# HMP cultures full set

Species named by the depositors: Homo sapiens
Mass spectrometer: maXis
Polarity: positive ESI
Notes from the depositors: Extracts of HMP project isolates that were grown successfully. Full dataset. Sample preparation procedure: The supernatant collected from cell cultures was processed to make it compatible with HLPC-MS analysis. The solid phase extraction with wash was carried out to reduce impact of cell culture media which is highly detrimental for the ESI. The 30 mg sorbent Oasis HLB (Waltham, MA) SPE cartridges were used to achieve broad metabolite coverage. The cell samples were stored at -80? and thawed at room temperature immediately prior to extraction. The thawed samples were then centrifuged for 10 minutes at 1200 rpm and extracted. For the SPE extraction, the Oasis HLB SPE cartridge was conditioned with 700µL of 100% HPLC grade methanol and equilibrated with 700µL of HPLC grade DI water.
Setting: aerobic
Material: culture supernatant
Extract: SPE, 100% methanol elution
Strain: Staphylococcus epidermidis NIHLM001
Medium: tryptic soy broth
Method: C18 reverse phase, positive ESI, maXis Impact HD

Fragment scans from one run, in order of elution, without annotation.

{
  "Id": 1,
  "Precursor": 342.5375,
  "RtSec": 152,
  "peaks": [[86.0480,999],[243.0170,902],[230.0022,475],[212.9840,370],[215.0353,284],[197.0321,194],[229.0438,192],[118.0240,187],[132.9936,156],[185.0754,143]]
}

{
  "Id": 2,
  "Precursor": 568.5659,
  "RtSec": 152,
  "peaks": [[230.0015,999],[226.0086,247],[231.0038,117],[339.0406,88],[212.9829,84],[129.0356,75],[198.0263,74],[86.0479,52],[115.0256,46],[468.0218,46]]
}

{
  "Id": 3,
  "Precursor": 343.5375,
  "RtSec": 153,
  "peaks": [[229.0424,999],[214.0245,509],[169.0235,320],[142.0252,297],[186.0427,272],[112.0273,224],[127.0200,183],[197.0059,166],[156.0152,147],[155.0035,143]]
}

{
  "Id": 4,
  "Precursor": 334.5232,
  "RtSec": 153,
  "peaks": [[201.0242,999],[211.9986,566],[229.0434,510],[86.0477,392],[166.9983,162],[156.0229,154],[184.0161,132],[125.0054,120],[202.0272,93],[229.0076,88]]
}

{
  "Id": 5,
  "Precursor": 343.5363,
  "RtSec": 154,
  "peaks": [[229.0418,999],[214.0241,337],[142.0246,307],[156.0157,195],[169.0226,144],[186.0415,122],[230.0444,108],[112.0269,108],[86.0476,108],[311.0305,105]]
}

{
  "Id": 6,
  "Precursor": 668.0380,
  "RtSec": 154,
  "peaks": [[440.0376,999],[229.0419,586],[211.9983,375],[441.0391,205],[668.0368,126],[166.9967,101],[201.0235,100],[184.0157,85],[308.9957,75],[230.0451,72]]
}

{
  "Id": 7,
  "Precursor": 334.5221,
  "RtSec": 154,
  "peaks": [[201.0242,999],[211.9970,511],[86.0464,488],[229.0424,421],[166.9982,158],[156.0235,130],[183.0577,130],[202.0288,113],[184.0151,111],[308.9978,109]]
}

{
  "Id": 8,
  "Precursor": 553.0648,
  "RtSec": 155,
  "peaks": [[326.0479,999],[229.0410,298],[327.0505,160],[200.0393,123],[228.0217,58],[155.0386,46],[325.0283,44],[86.0475,43],[230.0442,40],[141.0293,27]]
}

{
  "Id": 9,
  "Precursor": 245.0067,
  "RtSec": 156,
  "peaks": [[245.0067,999],[120.0163,487],[153.9945,329],[98.0049,95],[217.0252,89],[152.9864,55],[121.0194,38],[172.0240,32],[102.9971,24],[86.0481,20]]
}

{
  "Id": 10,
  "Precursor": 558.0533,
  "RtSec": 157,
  "peaks": [[360.0139,999],[263.0079,363],[361.0161,223],[171.0614,47],[264.0106,45],[199.0431,35],[125.9878,28],[362.0184,22],[98.0052,21]]
}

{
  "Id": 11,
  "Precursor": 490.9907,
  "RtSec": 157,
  "peaks": [[490.9900,999],[375.9834,877],[120.0159,659],[263.0085,474],[228.9860,414],[103.9955,345],[360.0130,322],[116.0076,261],[217.0240,257],[245.0070,248]]
}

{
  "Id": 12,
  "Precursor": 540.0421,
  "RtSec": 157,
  "peaks": [[215.0305,999],[200.0380,620],[86.0465,228],[228.0191,184],[155.0372,149],[183.0566,146],[216.0335,116],[308.0430,112],[211.0367,108],[141.0278,92]]
}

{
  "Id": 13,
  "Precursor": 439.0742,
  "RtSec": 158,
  "peaks": [[211.0373,999],[439.0736,837],[86.0465,563],[324.0670,542],[183.0558,541],[229.0388,445],[326.0450,424],[116.0075,281],[213.0518,215],[212.0405,100]]
}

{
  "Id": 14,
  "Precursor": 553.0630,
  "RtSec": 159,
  "peaks": [[326.0467,999],[229.0399,256],[360.0151,240],[327.0493,165],[263.0085,119],[200.0388,98],[228.0196,57],[86.0469,49],[325.0265,38],[155.0378,36]]
}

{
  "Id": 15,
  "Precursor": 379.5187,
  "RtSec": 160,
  "peaks": [[118.0218,999],[217.0230,972],[245.0043,961],[143.0419,831],[344.0107,800],[268.0309,690],[226.9877,659],[101.9976,603],[171.0232,566],[120.0156,453]]
}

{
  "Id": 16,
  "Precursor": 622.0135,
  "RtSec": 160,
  "peaks": [[360.0121,999],[245.0050,566],[217.0230,466],[136.0032,382],[361.0154,238],[263.0071,231],[116.0068,163],[120.0158,159],[235.0250,144],[507.0084,112]]
}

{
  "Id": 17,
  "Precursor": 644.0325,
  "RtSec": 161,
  "peaks": [[229.0385,999],[530.0336,623],[344.0100,435],[588.0090,338],[155.0002,233],[531.0361,194],[127.0181,178],[217.0229,142],[226.9875,135],[589.0125,132]]
}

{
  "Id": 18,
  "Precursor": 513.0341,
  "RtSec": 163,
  "peaks": [[244.9913,999],[171.0617,267],[199.0431,156],[120.0162,142],[245.9940,134],[217.0243,126],[455.0415,106],[342.0123,97],[195.0141,60],[83.9954,59]]
}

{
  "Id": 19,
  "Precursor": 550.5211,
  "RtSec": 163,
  "peaks": [[229.9983,999],[136.0042,292],[365.0384,175],[155.0012,165],[235.0262,140],[217.0246,130],[337.0572,125],[231.0006,119],[212.9799,83],[263.0081,81]]
}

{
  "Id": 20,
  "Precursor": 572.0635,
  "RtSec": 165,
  "peaks": [[473.0442,999],[572.0634,848],[197.0293,640],[169.0475,324],[376.0381,320],[474.0466,282],[217.0256,227],[116.0078,171],[120.0159,171],[245.0060,138]]
}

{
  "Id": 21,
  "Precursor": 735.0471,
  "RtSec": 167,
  "peaks": [[360.0159,999],[217.0251,438],[735.0457,386],[245.0067,351],[213.0182,325],[522.9969,279],[136.0048,244],[185.0710,209],[361.0190,196],[116.0081,187]]
}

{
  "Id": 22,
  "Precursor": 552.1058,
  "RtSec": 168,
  "peaks": [[229.0405,999],[552.1053,919],[324.0684,359],[211.0380,261],[183.0572,214],[86.0464,189],[230.0434,144],[342.0706,114],[326.0479,107],[439.0764,93]]
}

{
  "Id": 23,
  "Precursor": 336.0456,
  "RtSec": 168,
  "peaks": [[120.0166,999],[86.0469,518],[171.0623,352],[132.0324,341],[183.0386,244],[199.0437,156],[296.0512,151],[195.0153,138],[314.0322,90],[125.9880,87]]
}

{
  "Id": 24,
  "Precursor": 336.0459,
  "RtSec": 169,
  "peaks": [[120.0164,999],[86.0473,446],[132.0330,358],[171.0628,315],[183.0386,259],[199.0438,175],[195.0138,134],[98.0052,122],[296.0526,106],[217.0258,94]]
}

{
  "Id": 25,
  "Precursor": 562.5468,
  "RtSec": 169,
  "peaks": [[344.0139,999],[229.0410,937],[171.0625,725],[217.0244,584],[120.0160,529],[199.0447,467],[118.0233,397],[245.0066,379],[199.0084,373],[226.9904,365]]
}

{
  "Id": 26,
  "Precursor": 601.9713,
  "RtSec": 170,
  "peaks": [[217.0263,999],[360.0164,959],[339.9667,746],[116.0082,516],[458.9828,507],[245.0070,489],[120.0166,350],[166.9954,349],[361.0201,242],[486.9652,237]]
}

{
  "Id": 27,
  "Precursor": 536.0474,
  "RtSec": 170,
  "peaks": [[326.0484,999],[229.0419,399],[327.0506,191],[308.0093,88],[86.0472,57],[230.0441,57],[183.0211,56],[116.0084,48],[215.0331,43],[195.0131,35]]
}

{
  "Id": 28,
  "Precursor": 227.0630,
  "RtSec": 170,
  "peaks": [[227.0619,999],[86.0478,278],[154.0816,189],[182.0620,168],[199.0815,146],[114.0304,133],[180.9986,78],[183.0658,78],[133.9518,55],[87.0512,51]]
}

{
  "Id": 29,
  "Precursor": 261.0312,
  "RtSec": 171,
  "peaks": [[261.0322,999],[120.0163,611],[86.0475,247],[233.0487,227],[216.0318,182],[188.0506,171],[121.0180,49],[189.0539,43],[87.0502,37],[217.0327,35]]
}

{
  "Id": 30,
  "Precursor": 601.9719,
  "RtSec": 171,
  "peaks": [[217.0255,999],[360.0161,971],[116.0086,575],[339.9661,506],[245.0071,496],[458.9790,350],[229.0427,302],[486.9639,288],[166.9969,283],[120.0171,275]]
}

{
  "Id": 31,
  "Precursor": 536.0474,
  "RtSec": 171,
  "peaks": [[326.0486,999],[229.0399,317],[327.0505,149],[215.0324,134],[86.0460,114],[120.0154,78],[211.9994,60],[183.0226,57],[116.0087,52],[102.0010,42]]
}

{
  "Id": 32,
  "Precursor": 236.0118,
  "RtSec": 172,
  "peaks": [[120.0170,999],[166.0024,879],[167.0063,118],[190.0262,63],[121.0219,58],[148.9827,41],[102.9974,39],[130.9823,31],[218.1822,26],[126.1624,26]]
}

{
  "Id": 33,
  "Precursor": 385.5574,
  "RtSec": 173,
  "peaks": [[120.0171,999],[171.0618,497],[86.0475,437],[342.0177,371],[132.0343,364],[199.0467,301],[184.0466,290],[197.0302,204],[198.0369,185],[298.0678,175]]
}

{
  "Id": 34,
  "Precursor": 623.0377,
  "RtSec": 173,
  "peaks": [[229.0417,999],[606.0192,231],[211.9973,226],[281.0124,170],[395.0011,163],[230.0446,158],[440.0385,125],[607.0209,88],[308.9942,82],[166.9972,62]]
}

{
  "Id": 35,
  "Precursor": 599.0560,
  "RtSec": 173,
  "peaks": [[473.0455,999],[230.0004,347],[169.0476,334],[474.0481,307],[197.0304,285],[360.0135,239],[120.0172,208],[217.0261,204],[376.0386,177],[119.0178,174]]
}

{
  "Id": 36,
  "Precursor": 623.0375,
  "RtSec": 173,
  "peaks": [[229.0421,999],[211.9985,241],[606.0201,221],[395.0009,178],[281.0105,168],[440.0375,122],[308.9936,111],[230.0437,105],[360.0168,78],[86.0478,71]]
}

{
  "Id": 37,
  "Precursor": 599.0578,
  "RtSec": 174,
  "peaks": [[473.0471,999],[230.0014,333],[474.0468,273],[360.0196,217],[120.0163,200],[169.0481,176],[229.0433,169],[197.0312,169],[217.0264,152],[376.0403,136]]
}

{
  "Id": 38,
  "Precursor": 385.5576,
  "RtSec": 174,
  "peaks": [[86.0466,999],[120.0164,796],[199.0491,707],[132.0331,495],[171.0641,439],[342.0164,351],[183.9831,345],[184.0454,292],[197.0310,292],[154.0057,282]]
}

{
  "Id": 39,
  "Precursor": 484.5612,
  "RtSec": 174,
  "peaks": [[215.0338,999],[298.0312,841],[297.0413,840],[86.0471,835],[132.0124,786],[188.0499,705],[199.0082,655],[171.0251,475],[132.0322,466],[273.0263,439]]
}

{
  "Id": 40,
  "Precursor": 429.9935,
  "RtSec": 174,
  "peaks": [[229.0419,999],[298.9621,266],[173.9711,262],[169.0478,130],[395.0704,118],[86.0480,97],[230.0442,94],[197.0306,90],[201.9552,67],[429.9936,61]]
}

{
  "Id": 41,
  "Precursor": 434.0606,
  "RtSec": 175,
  "peaks": [[169.0490,999],[395.0746,905],[197.0301,770],[296.0529,466],[132.0330,430],[86.0467,397],[120.0164,237],[396.0733,182],[295.0445,176],[247.0436,162]]
}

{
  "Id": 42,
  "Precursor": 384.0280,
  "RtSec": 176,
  "peaks": [[267.0016,999],[215.0338,488],[239.0188,231],[338.0427,198],[268.0027,190],[126.0237,177],[86.0474,167],[85.0150,159],[116.0032,129],[127.0191,119]]
}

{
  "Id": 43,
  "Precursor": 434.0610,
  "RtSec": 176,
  "peaks": [[395.0741,999],[169.0491,802],[197.0312,769],[132.0337,589],[86.0474,580],[296.0545,579],[120.0173,459],[247.0433,297],[295.0436,263],[432.0046,263]]
}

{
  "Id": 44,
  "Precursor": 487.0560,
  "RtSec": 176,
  "peaks": [[215.0332,999],[487.0586,474],[273.0273,458],[374.0271,441],[188.0505,420],[132.0127,383],[245.0468,195],[116.0091,180],[229.0271,115],[216.0355,106]]
}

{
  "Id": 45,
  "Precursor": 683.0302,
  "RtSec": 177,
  "peaks": [[230.0008,999],[86.0469,177],[355.0157,119],[454.0370,98],[231.0033,88],[212.9812,76],[229.0441,51],[409.0443,40],[455.0455,37],[329.0202,34]]
}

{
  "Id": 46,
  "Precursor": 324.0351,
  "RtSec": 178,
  "peaks": [[324.0351,999],[179.0287,424],[207.0101,187],[136.9993,148],[150.0034,112],[151.0444,106],[177.9818,61],[151.0089,57],[167.0334,54],[121.0118,46]]
}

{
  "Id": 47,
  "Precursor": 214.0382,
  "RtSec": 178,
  "peaks": [[214.0376,999],[168.0544,583],[126.0616,290],[172.0482,139],[150.0511,100],[86.0452,48],[126.0300,44],[169.0616,44],[82.0182,39],[109.0399,33]]
}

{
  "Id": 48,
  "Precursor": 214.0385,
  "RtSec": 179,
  "peaks": [[214.0389,999],[168.0535,584],[126.0617,272],[172.0497,178],[83.9963,111],[150.0508,108],[169.0557,73],[84.0332,54],[109.0402,50],[112.0132,39]]
}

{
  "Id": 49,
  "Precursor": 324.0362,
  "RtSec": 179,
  "peaks": [[324.0329,999],[177.9985,738],[179.0258,647],[120.0163,359],[132.0151,282],[207.0139,279],[149.9985,205],[168.0160,198],[244.0084,174],[292.9779,171]]
}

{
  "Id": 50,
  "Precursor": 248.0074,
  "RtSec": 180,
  "peaks": [[248.0082,999],[202.0227,580],[160.0317,514],[206.0162,193],[161.0348,169],[130.9804,141],[184.0215,135],[203.0262,116],[91.0038,108],[144.0072,106]]
}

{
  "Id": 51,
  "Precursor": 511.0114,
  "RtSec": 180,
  "peaks": [[254.9893,999],[227.0074,798],[282.9720,461],[129.9975,450],[229.0424,183],[255.9912,142],[228.0105,132],[379.9792,93],[283.9728,60],[130.9997,51]]
}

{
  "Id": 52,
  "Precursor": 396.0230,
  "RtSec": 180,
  "peaks": [[223.0341,999],[279.0001,688],[194.0220,414],[154.0453,341],[269.0191,280],[396.0221,222],[251.0164,171],[195.0273,157],[139.9992,140],[280.0071,128]]
}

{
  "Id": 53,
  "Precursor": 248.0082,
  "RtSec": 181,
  "peaks": [[248.0077,999],[246.1248,532],[160.0317,400],[202.0231,366],[206.0153,264],[120.0187,146],[166.0037,83],[106.0289,72],[111.0089,63],[185.0252,63]]
}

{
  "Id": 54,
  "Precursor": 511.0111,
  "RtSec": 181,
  "peaks": [[254.9888,999],[227.0069,755],[282.9725,541],[129.9982,447],[229.0432,253],[255.9921,150],[228.0086,123],[283.9762,91],[379.9796,88],[131.0019,41]]
}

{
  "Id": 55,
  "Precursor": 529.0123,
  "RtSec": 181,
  "peaks": [[254.9901,999],[227.0081,994],[282.9691,576],[129.9983,432],[379.9770,218],[229.0422,209],[255.9930,113],[228.0107,102],[283.9735,54],[209.0079,46]]
}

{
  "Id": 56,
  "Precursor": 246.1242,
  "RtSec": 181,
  "peaks": [[246.1231,999],[228.1234,85],[120.0145,68],[88.0280,66],[153.9960,47],[202.0237,47],[106.0295,33],[202.1221,31],[167.9949,23],[94.9603,21]]
}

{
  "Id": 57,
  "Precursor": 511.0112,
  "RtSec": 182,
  "peaks": [[254.9911,999],[227.0080,701],[282.9714,612],[255.9906,305],[129.9978,288],[379.9820,184],[229.0415,119],[244.9928,115],[228.0133,102],[509.0066,85]]
}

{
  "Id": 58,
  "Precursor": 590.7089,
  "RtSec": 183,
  "peaks": [[326.0497,999],[200.0411,788],[514.7006,714],[86.0484,682],[236.0231,503],[515.0345,462],[155.0403,393],[229.0454,335],[327.0522,303],[237.0082,257]]
}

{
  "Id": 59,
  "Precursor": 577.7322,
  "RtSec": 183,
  "peaks": [[200.0414,999],[473.0468,483],[120.0190,353],[86.0481,312],[229.0448,245],[342.0153,225],[195.0164,216],[201.0446,216],[344.0130,209],[155.0374,207]]
}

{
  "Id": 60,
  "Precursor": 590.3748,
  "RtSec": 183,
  "peaks": [[200.0439,999],[326.0501,979],[120.0203,636],[86.0461,557],[515.0353,545],[264.0060,487],[150.9717,446],[514.7129,442],[228.0254,355],[222.9787,277]]
}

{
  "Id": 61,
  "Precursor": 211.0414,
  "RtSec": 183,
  "peaks": [[211.0400,999],[86.0491,119],[153.9954,86],[138.0572,65],[114.0302,48],[183.0533,48],[190.9271,44],[97.0487,42],[136.0435,41],[194.9825,35]]
}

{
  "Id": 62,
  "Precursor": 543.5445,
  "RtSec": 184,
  "peaks": [[116.0091,999],[233.0263,418],[229.0449,318],[119.9920,234],[376.0438,119],[117.0145,101],[474.0511,101],[183.0595,91],[473.0588,91],[297.0580,88]]
}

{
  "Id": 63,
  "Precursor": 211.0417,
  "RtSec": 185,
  "peaks": [[211.0404,999],[86.0496,137],[155.0754,62],[100.0204,42],[171.0322,40],[109.0012,39],[132.9996,35],[115.0253,33],[126.0839,33],[155.9884,32]]
}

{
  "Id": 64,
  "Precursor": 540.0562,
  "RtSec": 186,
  "peaks": [[473.0520,999],[215.0354,515],[251.0185,506],[223.0412,468],[508.0330,465],[474.0556,443],[86.0474,427],[229.0449,419],[409.0127,378],[279.0048,342]]
}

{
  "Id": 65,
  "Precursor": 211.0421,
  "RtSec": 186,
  "peaks": [[211.0408,999],[86.0471,163],[155.0828,154],[127.0198,94],[99.0140,83],[166.9873,79],[169.0488,75],[183.0621,73],[153.9987,60],[119.0246,58]]
}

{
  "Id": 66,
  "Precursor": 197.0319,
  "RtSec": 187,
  "peaks": [[197.0333,999],[141.0725,106],[169.0503,78],[98.0055,47],[153.9938,47],[86.0126,36],[174.9703,35],[81.0201,30],[174.8884,29],[181.0116,29]]
}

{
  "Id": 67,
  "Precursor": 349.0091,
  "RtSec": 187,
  "peaks": [[120.0177,999],[166.0069,333],[349.0102,295],[121.0242,140],[244.0410,137],[347.0385,134],[159.9900,126],[130.9763,123],[290.0070,123],[210.9230,99]]
}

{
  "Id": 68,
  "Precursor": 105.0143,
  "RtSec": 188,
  "peaks": [[105.0137,999],[102.9982,144],[76.9941,123],[79.0107,71]]
}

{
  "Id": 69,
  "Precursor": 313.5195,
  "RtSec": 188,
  "peaks": [[177.9765,999],[273.0038,887],[300.9855,806],[205.9562,589],[116.0096,460],[187.9541,265],[178.9784,222],[86.0458,176],[186.0041,162],[274.0062,145]]
}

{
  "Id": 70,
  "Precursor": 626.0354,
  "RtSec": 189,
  "peaks": [[273.0055,999],[326.0545,834],[397.9962,792],[300.9875,736],[205.9561,592],[177.9756,587],[211.0429,563],[183.0589,503],[229.0465,222],[511.0261,171]]
}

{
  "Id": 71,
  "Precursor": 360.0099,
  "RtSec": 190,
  "peaks": [[360.0115,999],[300.0182,783],[270.0195,458],[282.0154,306],[258.0251,194],[296.0229,189],[170.0141,162],[342.0085,148],[283.0149,138],[140.9990,133]]
}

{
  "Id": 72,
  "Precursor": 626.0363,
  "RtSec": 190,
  "peaks": [[273.0033,999],[211.0424,699],[397.9935,666],[326.0560,578],[183.0596,546],[205.9568,518],[398.9945,357],[300.9876,328],[177.9756,283],[511.0218,271]]
}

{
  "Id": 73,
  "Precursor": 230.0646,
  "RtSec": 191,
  "peaks": [[132.0354,999],[86.0485,829],[99.0269,247],[181.0103,199],[101.0036,162],[183.0580,159],[184.0784,118],[133.0396,74],[183.0014,62],[100.0310,60]]
}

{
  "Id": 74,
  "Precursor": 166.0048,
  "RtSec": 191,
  "peaks": [[120.0186,999],[143.9279,215],[139.0539,140],[84.9116,137],[159.9575,102],[131.0121,100],[118.9526,81],[103.0054,75],[148.9536,75],[121.0364,70]]
}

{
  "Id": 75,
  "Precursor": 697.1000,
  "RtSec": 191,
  "peaks": [[473.0555,999],[474.0587,589],[217.0288,385],[697.1056,236],[120.0146,213],[244.9952,182],[197.0647,178],[376.0502,160],[279.0368,147],[125.9922,131]]
}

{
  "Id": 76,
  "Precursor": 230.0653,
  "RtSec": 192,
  "peaks": [[132.0352,999],[86.0487,637],[99.0274,365],[184.0817,160],[181.0054,154],[183.0602,119],[133.0385,67],[216.9872,56],[84.9120,51],[100.0305,48]]
}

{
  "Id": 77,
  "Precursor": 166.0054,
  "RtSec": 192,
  "peaks": [[120.0195,999],[102.9983,307],[84.9126,264],[160.9916,108],[149.0149,91],[152.9794,88],[161.9275,82],[149.9898,78],[148.9876,72],[122.0232,69]]
}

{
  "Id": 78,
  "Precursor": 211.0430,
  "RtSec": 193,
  "peaks": [[211.0425,999],[86.0482,220],[98.0100,118],[183.0611,102],[114.0334,57],[188.9816,54],[127.0289,51],[155.0779,51],[165.0228,51],[185.0326,49]]
}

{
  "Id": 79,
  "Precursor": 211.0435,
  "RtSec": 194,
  "peaks": [[211.0442,999],[86.0472,158],[153.9995,96],[98.0106,88],[155.0816,75],[155.0033,59],[114.0335,55],[166.0415,46],[101.0263,43],[108.9697,43]]
}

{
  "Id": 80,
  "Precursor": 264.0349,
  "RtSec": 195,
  "peaks": [[166.0051,999],[120.0190,954],[121.0209,152],[167.0072,135],[83.9985,99],[99.0281,80],[209.0025,60],[218.0497,51],[227.0121,45],[171.0246,41]]
}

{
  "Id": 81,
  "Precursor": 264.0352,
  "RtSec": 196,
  "peaks": [[120.0199,999],[166.0065,379],[167.0064,190],[251.0370,103],[110.0257,99],[204.9738,99],[130.9775,95],[102.9915,91],[216.9811,91],[258.8267,91]]
}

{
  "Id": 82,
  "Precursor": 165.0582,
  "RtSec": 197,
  "peaks": [[120.0198,999],[138.0596,643],[84.9137,408],[96.0287,336],[111.0602,293],[82.0194,274],[125.9101,269],[143.9272,259],[128.9928,226],[135.0246,187]]
}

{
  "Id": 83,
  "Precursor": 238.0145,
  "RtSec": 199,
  "peaks": [[238.0145,999],[215.9797,121],[174.0109,106],[197.9552,106],[99.9397,92],[221.9063,80],[214.9325,77],[222.9970,74],[133.0002,71],[153.9967,71]]
}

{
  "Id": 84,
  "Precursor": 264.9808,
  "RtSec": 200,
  "peaks": [[264.9825,999],[110.0147,244],[227.0088,184],[222.9773,125],[166.0087,107],[114.9274,104],[205.0240,95],[211.9183,92],[247.0651,92],[181.0163,83]]
}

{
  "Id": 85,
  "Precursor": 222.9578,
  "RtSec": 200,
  "peaks": [[206.9340,999],[222.9595,547],[208.9074,349],[154.1838,339],[207.9332,311],[97.0501,292],[120.0175,273],[200.8758,264],[218.9678,264],[144.9131,245]]
}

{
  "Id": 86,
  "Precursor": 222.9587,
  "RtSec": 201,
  "peaks": [[222.9575,999],[208.9100,325],[192.2051,201],[130.9819,186],[146.9283,177],[142.9308,158],[206.9345,158],[207.9746,153],[153.8870,143],[198.8754,139]]
}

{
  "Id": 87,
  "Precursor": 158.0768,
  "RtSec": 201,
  "peaks": [[158.0786,999],[102.0383,230],[140.9933,103],[133.9020,96],[74.9827,90],[112.9990,78],[129.8844,56],[81.0228,53]]
}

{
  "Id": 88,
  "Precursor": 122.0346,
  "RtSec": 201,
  "peaks": [[105.0150,999],[122.0355,220],[106.0188,139],[102.9976,41],[80.9361,32],[79.0082,31]]
}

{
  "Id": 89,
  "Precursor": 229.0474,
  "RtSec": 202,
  "peaks": [[229.0451,999],[132.0330,169],[181.0217,153],[220.7882,149],[116.9372,133],[211.0569,133],[135.0193,121],[95.0326,117],[97.0502,117],[148.9192,113]]
}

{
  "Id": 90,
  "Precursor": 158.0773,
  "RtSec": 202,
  "peaks": [[158.0786,999],[102.0393,220],[118.8819,71],[145.0093,57],[74.8964,54],[151.9068,50],[130.9684,47],[143.9669,40]]
}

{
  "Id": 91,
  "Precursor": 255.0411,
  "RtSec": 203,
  "peaks": [[195.0479,999],[149.0618,463],[167.0586,185],[107.0308,181],[193.0720,173],[81.0256,137],[212.9459,129],[237.0407,129],[177.0437,117],[178.9111,113]]
}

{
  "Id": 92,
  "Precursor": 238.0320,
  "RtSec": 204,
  "peaks": [[238.0342,999],[178.0398,333],[179.0448,109],[181.0273,109],[109.0082,93],[110.0410,84],[120.0214,84],[227.8238,81],[97.0319,78],[148.0090,75]]
}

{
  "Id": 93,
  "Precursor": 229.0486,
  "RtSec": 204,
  "peaks": [[229.0492,999],[181.0128,410],[183.0428,321],[95.0317,303],[150.9821,250],[186.8719,226],[120.0295,208],[203.9952,202],[83.0437,196],[183.0628,190]]
}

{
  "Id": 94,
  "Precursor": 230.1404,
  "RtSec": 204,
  "peaks": [[230.1405,999],[181.0145,208],[212.0036,72],[176.0724,60],[83.0407,50],[158.9197,42],[154.9226,40],[125.0079,38],[183.0640,38],[119.0259,37]]
}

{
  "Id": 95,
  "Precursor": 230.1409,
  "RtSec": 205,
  "peaks": [[230.1420,999],[181.0114,320],[98.0138,110],[189.8852,88],[182.0092,76],[93.0225,73],[186.9386,64],[212.0065,64],[86.0506,61],[125.0108,58]]
}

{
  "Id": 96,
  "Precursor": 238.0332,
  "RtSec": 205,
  "peaks": [[238.0306,999],[178.0381,623],[136.0345,106],[150.0527,98],[91.0065,94],[179.0371,82],[137.0264,80],[191.9606,65],[121.0274,63],[149.0122,59]]
}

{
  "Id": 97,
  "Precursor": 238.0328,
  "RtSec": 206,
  "peaks": [[238.0326,999],[178.0391,657],[179.0395,92],[119.0276,78],[148.9922,70],[228.9367,70],[164.9414,68],[130.9893,67],[214.9992,65],[221.0574,61]]
}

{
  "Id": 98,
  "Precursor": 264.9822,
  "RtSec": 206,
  "peaks": [[264.9827,999],[110.0133,127],[95.9967,120],[261.8963,120],[204.9365,106],[114.9959,102],[148.9664,95],[82.0075,88],[203.9190,88],[241.0076,88]]
}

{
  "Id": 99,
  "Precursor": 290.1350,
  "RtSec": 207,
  "peaks": [[290.1370,999],[116.0122,168],[242.1348,110],[88.0288,98],[223.0508,88],[173.0448,82],[110.0203,69],[86.0532,67],[118.0206,61],[120.0216,61]]
}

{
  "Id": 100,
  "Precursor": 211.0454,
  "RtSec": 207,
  "peaks": [[211.0466,999],[86.0497,197],[183.0590,90],[98.0108,84],[153.9984,73],[114.0320,62],[105.0174,44],[113.9997,41],[116.9292,40],[173.0136,39]]
}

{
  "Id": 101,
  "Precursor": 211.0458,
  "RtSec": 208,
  "peaks": [[211.0443,999],[86.0505,211],[114.0339,107],[153.9977,84],[98.0093,80],[138.0607,58],[84.9135,53],[131.0275,49],[160.9342,35],[151.0009,33]]
}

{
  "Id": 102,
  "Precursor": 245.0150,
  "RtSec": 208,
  "peaks": [[86.0494,999],[120.0193,596],[225.9502,564],[205.0485,516],[153.9922,451],[97.9402,387],[236.9380,387],[114.0022,371],[156.0089,355],[226.1084,339]]
}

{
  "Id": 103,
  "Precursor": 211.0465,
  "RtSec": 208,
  "peaks": [[211.0460,999],[183.0631,163],[138.0618,141],[86.0490,115],[153.9968,82],[125.9221,65],[127.9258,65],[193.0077,65],[114.0348,63],[147.9365,59]]
}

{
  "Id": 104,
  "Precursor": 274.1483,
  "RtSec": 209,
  "peaks": [[274.1483,999],[254.1306,123],[255.1343,95],[104.8916,65],[272.1250,62],[243.9435,61],[188.8756,57],[169.9934,54],[184.9266,51],[102.0033,50]]
}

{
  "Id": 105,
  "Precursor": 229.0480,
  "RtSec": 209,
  "peaks": [[229.0500,999],[174.8982,130],[181.0103,114],[206.9803,101],[209.0424,88],[110.0134,80],[190.9217,74],[179.0459,69],[181.8663,64],[105.0176,58]]
}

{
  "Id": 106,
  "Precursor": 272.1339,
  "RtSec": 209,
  "peaks": [[254.1309,999],[232.9381,202],[255.1314,177],[102.0466,160],[210.7870,148],[86.0084,122],[192.9911,118],[211.9628,118],[240.9396,110],[256.1625,110]]
}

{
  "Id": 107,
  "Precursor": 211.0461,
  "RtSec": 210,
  "peaks": [[211.0467,999],[86.0490,110],[183.0639,103],[114.0377,61],[154.0018,51],[175.9147,34],[206.8367,33],[138.0610,32],[127.0256,25],[155.0799,25]]
}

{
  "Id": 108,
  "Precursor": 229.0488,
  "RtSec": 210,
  "peaks": [[229.0494,999],[181.0161,120],[86.0512,83],[211.0036,66],[77.9297,62],[155.0414,62],[202.9562,62],[206.9791,56],[114.9596,52],[141.0364,52]]
}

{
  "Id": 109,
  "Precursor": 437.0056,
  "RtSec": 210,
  "peaks": [[203.0099,999],[207.0164,181],[235.0099,127],[273.0039,122],[116.0134,118],[225.0335,99],[183.0604,85],[147.9930,82],[266.9560,82],[223.7668,78]]
}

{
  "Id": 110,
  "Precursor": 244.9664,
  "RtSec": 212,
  "peaks": [[244.9688,999],[120.0206,185],[181.0093,126],[226.1090,113],[136.9933,100],[212.9258,87],[203.9973,85],[82.0304,82],[160.9910,82],[142.1577,74]]
}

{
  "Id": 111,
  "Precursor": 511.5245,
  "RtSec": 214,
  "peaks": [[500.0215,999],[500.5175,465],[480.8716,282],[279.9292,214],[278.9126,209],[501.0262,174],[184.9258,162],[501.5265,125],[181.9530,101],[391.9966,101]]
}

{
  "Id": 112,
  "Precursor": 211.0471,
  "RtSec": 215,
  "peaks": [[211.0477,999],[86.0522,215],[98.0094,120],[168.8929,76],[183.0683,71],[127.0206,68],[108.0201,56],[144.9966,56],[185.0751,50],[99.0138,49]]
}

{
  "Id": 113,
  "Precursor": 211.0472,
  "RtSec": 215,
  "peaks": [[211.0470,999],[138.0611,165],[206.9109,77],[182.0175,76],[183.0643,69],[86.0507,64],[114.0360,55],[165.0077,50],[140.0400,49],[98.0092,45]]
}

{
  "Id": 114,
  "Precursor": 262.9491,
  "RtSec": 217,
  "peaks": [[262.9477,999],[86.0526,172],[83.9991,147],[110.0166,105],[228.0354,84],[241.0111,82],[188.9664,61],[200.9904,56],[243.9294,56],[157.0632,51]]
}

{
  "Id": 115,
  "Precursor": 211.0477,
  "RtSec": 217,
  "peaks": [[211.0485,999],[183.0669,129],[86.0499,104],[155.0805,70],[163.9826,70],[152.9900,67],[114.0334,63],[154.0021,60],[155.0016,55],[167.0773,54]]
}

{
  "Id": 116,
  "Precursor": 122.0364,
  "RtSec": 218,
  "peaks": [[105.0166,999],[122.0354,294],[79.0100,132],[106.0209,83],[111.9739,51],[87.9769,48],[105.0430,41],[106.9660,37],[102.9913,34],[113.9048,26]]
}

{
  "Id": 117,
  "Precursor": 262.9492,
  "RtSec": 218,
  "peaks": [[262.9503,999],[84.0013,148],[162.8306,143],[106.9891,139],[110.9993,126],[209.9879,117],[110.0140,104],[157.0544,100],[189.0265,91],[227.0099,91]]
}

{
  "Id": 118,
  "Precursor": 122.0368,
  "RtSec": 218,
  "peaks": [[105.0172,999],[122.0358,397],[106.0205,193],[79.0115,68],[104.9843,52],[104.9959,47],[93.9799,44],[103.0150,34]]
}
